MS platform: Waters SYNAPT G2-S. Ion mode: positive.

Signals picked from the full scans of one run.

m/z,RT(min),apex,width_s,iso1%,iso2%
191.143,11.00,4.1e2,6,-,-
355.068,11.00,4.0e2,10,-,-
161.132,11.00,3.4e2,6,-,-
113.963,11.05,2.3e3,5,-,-
131.974,11.05,1.2e3,5,-,-
161.095,11.08,3.2e3,4,15,-
219.173,11.08,1.0e3,4,-,-
223.063,11.08,9.0e2,4,-,-
299.061,11.08,6.1e2,5,-,-
271.262,11.08,6.1e2,4,-,-
178.130,11.08,5.2e2,9,-,-
131.086,11.10,3.8e2,7,-,-
131.974,11.13,1.1e3,4,-,-
141.959,11.13,1.1e3,4,-,-
224.128,11.13,7.8e2,4,-,-
134.942,11.13,7.1e2,4,-,-
193.930,11.13,5.1e2,31,-,-
302.078,11.13,3.8e2,21,-,-
246.902,11.13,3.8e2,47,-,-
174.985,11.13,3.5e2,22,-,-
281.051,11.17,1.6e3,5,-,-
271.262,11.17,7.0e2,5,-,-
223.063,11.17,5.2e2,4,-,-
161.132,11.17,4.2e2,5,-,-
113.963,11.23,2.1e3,4,8,-
168.925,11.23,1.5e3,5,-,-
178.123,11.23,8.7e2,7,-,-
170.977,11.23,3.9e2,5,-,-
177.127,11.26,3.1e3,5,-,-
187.126,11.26,1.0e3,5,-,-
299.061,11.26,8.7e2,4,-,-
159.117,11.26,7.9e2,5,19,-
282.052,11.26,6.8e2,5,-,-
355.069,11.26,4.6e2,5,-,-
281.050,11.28,1.9e3,5,-,-
149.024,11.28,1.5e3,5,-,-
133.065,11.28,5.9e2,10,-,-
113.963,11.31,2.1e3,5,-,-
131.974,11.31,1.2e3,10,10,-
224.128,11.31,6.9e2,5,-,-
